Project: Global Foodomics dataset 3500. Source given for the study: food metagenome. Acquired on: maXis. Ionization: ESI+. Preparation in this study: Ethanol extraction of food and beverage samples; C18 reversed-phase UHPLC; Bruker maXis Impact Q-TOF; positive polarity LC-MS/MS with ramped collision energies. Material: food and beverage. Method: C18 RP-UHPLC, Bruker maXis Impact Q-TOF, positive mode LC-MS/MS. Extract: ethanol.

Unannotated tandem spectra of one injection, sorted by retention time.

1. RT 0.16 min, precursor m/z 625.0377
393.9699[2%]
455.9879[2%]
475.9935[3%]
477.9884[4%]
540.0058[11%]
558.0167[4%]
622.0284[100%]
623.0316[18%]

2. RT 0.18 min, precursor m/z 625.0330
393.9695[3%]
455.9876[2%]
475.9933[3%]
477.9894[5%]
540.0063[12%]
558.0168[5%]
622.0287[100%]
623.0317[17%]

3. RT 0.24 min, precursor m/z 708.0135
84.9107[3%]
185.0422[7%]
203.0523[11%]
212.8423[3%]
245.0531[3%]
365.1050[100%]
366.1090[16%]
367.1104[2%]
381.0796[3%]
527.1407[3%]
543.1282[4%]
705.1830[12%]
706.1865[5%]

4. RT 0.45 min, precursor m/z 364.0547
127.0420[5%]
142.9998[6%]
153.0177[100%]
154.0203[13%]
155.0241[4%]
185.0119[5%]
194.9956[4%]
208.9742[6%]
244.9977[7%]
249.0265[7%]
263.0078[10%]
267.0415[4%]
349.0489[6%]

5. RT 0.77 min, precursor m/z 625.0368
393.9708[3%]
455.9872[2%]
475.9933[3%]
477.9893[5%]
540.0054[12%]
558.0167[4%]
622.0292[100%]
623.0319[18%]

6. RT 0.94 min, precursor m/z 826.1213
146.0605[6%]
188.0700[32%]
189.0738[5%]
205.0967[12%]
540.0129[2%]
622.0275[100%]
623.0314[17%]

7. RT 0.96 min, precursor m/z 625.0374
393.9711[2%]
455.9861[2%]
475.9926[3%]
477.9887[5%]
540.0064[11%]
558.0157[4%]
622.0292[100%]
623.0320[18%]

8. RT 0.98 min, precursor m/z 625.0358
393.9708[3%]
413.9753[2%]
455.9885[2%]
475.9947[3%]
477.9891[5%]
540.0057[12%]
558.0159[5%]
622.0288[100%]
623.0312[17%]

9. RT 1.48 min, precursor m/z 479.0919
139.0378[100%]
140.0412[12%]
163.0396[5%]
195.0613[4%]
198.9921[4%]
225.0072[7%]
239.0202[7%]
243.0158[12%]
255.0171[4%]
261.0274[6%]
319.0131[4%]
345.0276[9%]
363.0404[24%]
364.0438[7%]
381.0454[20%]

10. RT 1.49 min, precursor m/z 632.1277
139.0384[100%]
140.0421[8%]
151.0393[11%]
163.0383[5%]
169.0476[6%]
181.0501[14%]
205.0499[2%]
223.0612[5%]
243.0168[3%]
251.0379[4%]
289.0682[7%]
307.0817[55%]
308.0837[10%]
309.0826[3%]
319.0120[3%]
326.0563[6%]
327.0421[4%]
329.0627[48%]
330.0679[6%]
335.0572[6%]
336.0575[4%]
344.0598[5%]
345.0270[3%]
347.0664[2%]
363.0410[14%]
364.0401[3%]
375.0381[2%]
381.0462[5%]
382.0499[3%]
393.0510[5%]
513.0718[2%]
531.0838[7%]

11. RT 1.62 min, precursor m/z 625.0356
393.9697[2%]
455.9880[2%]
475.9937[2%]
477.9890[4%]
540.0057[11%]
558.0151[4%]
622.0287[100%]
623.0320[17%]

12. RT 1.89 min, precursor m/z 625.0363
393.9697[2%]
455.9872[2%]
475.9927[2%]
477.9887[4%]
540.0057[11%]
558.0167[4%]
622.0288[100%]
623.0317[17%]

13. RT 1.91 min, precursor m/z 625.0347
393.9709[3%]
455.9864[2%]
475.9943[3%]
477.9898[5%]
540.0067[12%]
558.0165[4%]
622.0293[100%]
623.0326[17%]

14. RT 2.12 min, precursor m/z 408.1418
122.0402[2%]
138.0648[4%]
144.0368[12%]
149.0806[6%]
151.0969[2%]
153.0409[9%]
166.0444[20%]
175.0491[18%]
187.0450[4%]
194.0779[12%]
195.0581[4%]
195.0844[6%]
196.0441[3%]
201.0720[7%]
204.0612[23%]
210.0766[12%]
213.0692[3%]
214.0576[4%]
217.0681[34%]
218.0732[4%]
223.0661[14%]
232.0715[97%]
232.2795[2%]
233.0748[6%]
234.0667[3%]
235.0810[5%]
241.0769[100%]
242.0785[2%]
251.0439[5%]
255.0421[4%]
269.0553[13%]
273.0522[7%]
287.0648[13%]
320.1056[27%]

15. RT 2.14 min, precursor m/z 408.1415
122.0404[4%]
135.0296[4%]
136.0403[4%]
138.0633[4%]
144.0379[18%]
149.0835[11%]
151.0936[3%]
153.0409[14%]
166.0445[28%]
175.0487[26%]
187.0437[3%]
194.0801[14%]
195.0579[6%]
195.0874[22%]
196.0503[4%]
201.0751[4%]
204.0622[32%]
210.0768[11%]
213.0650[4%]
214.0643[4%]
217.0688[49%]
218.0696[4%]
223.0654[11%]
232.0712[99%]
233.0714[5%]
234.0732[3%]
235.0804[17%]
241.0760[100%]
242.0806[6%]
251.0428[4%]
255.0407[9%]
269.0549[13%]
273.0543[8%]
287.0656[21%]
288.0695[4%]
320.1050[37%]

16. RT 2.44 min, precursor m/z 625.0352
393.9698[2%]
455.9877[2%]
475.9935[3%]
477.9879[4%]
540.0054[12%]
558.0163[4%]
622.0289[100%]
623.0319[18%]

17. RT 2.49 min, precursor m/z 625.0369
393.9703[2%]
475.9933[2%]
477.9902[4%]
540.0057[11%]
558.0157[4%]
622.0289[100%]
623.0316[18%]

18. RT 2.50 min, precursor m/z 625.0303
393.9697[3%]
455.9879[2%]
475.9927[3%]
477.9889[4%]
540.0060[11%]
558.0157[4%]
622.0289[100%]
623.0320[17%]

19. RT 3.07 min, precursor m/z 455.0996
123.0432[9%]
139.0388[100%]
147.0443[6%]
197.0130[9%]
206.9975[4%]
209.0095[7%]
227.0245[9%]
239.0255[5%]
245.0329[6%]
285.0413[6%]
303.0509[4%]
310.0656[6%]
317.0282[5%]
329.0332[8%]
347.0435[29%]
348.0510[6%]
365.0517[16%]
366.0591[5%]

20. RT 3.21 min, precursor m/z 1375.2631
139.0382[100%]
140.0422[8%]
151.0382[23%]
153.0173[7%]
289.0703[36%]
290.0728[7%]
307.0803[10%]
308.0851[2%]
459.0930[41%]
460.0967[10%]
461.0976[3%]

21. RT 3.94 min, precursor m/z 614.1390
153.0192[23%]
203.0229[11%]
219.0165[20%]
253.0353[11%]
287.0542[100%]
288.0560[14%]
289.0757[15%]
308.0322[9%]
309.0403[20%]
326.0630[16%]
331.0991[84%]
332.1070[12%]
361.0205[13%]
362.0250[10%]
379.0294[19%]
380.0406[11%]
403.0376[17%]
460.0828[13%]
471.0871[10%]
487.0660[14%]

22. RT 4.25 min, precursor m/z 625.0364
393.9695[2%]
455.9865[2%]
475.9941[2%]
477.9885[4%]
540.0051[11%]
558.0153[4%]
622.0286[100%]
623.0316[17%]

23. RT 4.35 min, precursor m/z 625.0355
393.9706[2%]
455.9860[2%]
475.9929[2%]
477.9891[4%]
540.0051[11%]
558.0157[4%]
622.0286[100%]
623.0314[18%]

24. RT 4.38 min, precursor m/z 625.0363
393.9697[2%]
455.9857[2%]
475.9921[3%]
477.9880[4%]
540.0060[11%]
558.0168[4%]
622.0286[100%]
623.0317[18%]

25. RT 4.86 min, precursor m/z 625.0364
393.9693[2%]
455.9871[2%]
475.9932[2%]
477.9888[4%]
540.0063[11%]
558.0166[4%]
622.0292[100%]
623.0319[18%]

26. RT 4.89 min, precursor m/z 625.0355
393.9693[2%]
475.9937[3%]
477.9885[4%]
540.0055[12%]
558.0153[4%]
622.0287[100%]
623.0314[18%]

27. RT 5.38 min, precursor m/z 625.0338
393.9697[3%]
455.9879[2%]
475.9937[3%]
477.9896[5%]
540.0065[12%]
558.0178[4%]
622.0293[100%]
623.0327[18%]

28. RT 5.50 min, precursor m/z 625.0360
393.9698[2%]
455.9868[2%]
475.9941[3%]
477.9893[4%]
540.0060[11%]
558.0170[4%]
622.0291[100%]
623.0318[18%]

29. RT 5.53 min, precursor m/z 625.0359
393.9700[2%]
455.9865[2%]
475.9933[2%]
477.9880[4%]
540.0057[11%]
558.0168[4%]
622.0286[100%]
623.0313[17%]

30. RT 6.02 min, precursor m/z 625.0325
393.9706[2%]
455.9876[2%]
475.9921[3%]
477.9885[4%]
540.0062[11%]
558.0164[4%]
622.0290[100%]
623.0316[17%]

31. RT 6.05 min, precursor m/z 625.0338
393.9700[2%]
455.9875[2%]
475.9938[3%]
477.9888[5%]
540.0059[11%]
558.0174[4%]
622.0291[100%]
623.0324[18%]

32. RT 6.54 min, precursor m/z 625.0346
393.9693[2%]
475.9929[3%]
477.9888[5%]
540.0058[11%]
558.0154[4%]
622.0294[100%]
623.0321[17%]

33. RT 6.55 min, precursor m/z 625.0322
393.9712[3%]
415.9731[2%]
455.9866[2%]
475.9924[2%]
477.9890[5%]
540.0052[12%]
558.0152[5%]
622.0289[100%]
623.0316[17%]

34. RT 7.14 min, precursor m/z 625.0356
393.9696[3%]
413.9765[2%]
455.9868[3%]
475.9933[3%]
477.9889[5%]
540.0061[12%]
558.0166[5%]
622.0294[100%]
623.0317[18%]

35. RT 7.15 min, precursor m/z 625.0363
393.9699[3%]
455.9861[3%]
475.9937[3%]
477.9902[5%]
540.0063[11%]
558.0163[4%]
622.0288[100%]
623.0313[18%]

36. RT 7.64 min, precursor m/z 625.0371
393.9701[3%]
455.9879[2%]
475.9931[3%]
477.9896[4%]
540.0056[11%]
558.0168[4%]
622.0284[100%]
623.0317[18%]

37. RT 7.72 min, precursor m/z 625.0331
393.9699[2%]
455.9868[2%]
475.9930[2%]
477.9893[5%]
540.0057[12%]
558.0172[4%]
622.0291[100%]
623.0324[16%]

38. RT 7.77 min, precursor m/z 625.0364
393.9708[3%]
455.9862[2%]
475.9922[3%]
477.9885[5%]
540.0063[12%]
558.0173[4%]
622.0289[100%]
623.0316[18%]

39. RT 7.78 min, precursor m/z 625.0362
393.9708[3%]
413.9772[2%]
455.9884[2%]
475.9933[3%]
477.9887[5%]
540.0057[12%]
558.0168[5%]
622.0290[100%]
623.0320[18%]

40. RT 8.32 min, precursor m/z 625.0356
393.9696[3%]
455.9864[2%]
475.9938[3%]
477.9894[5%]
540.0054[12%]
558.0159[4%]
622.0291[100%]
623.0317[18%]
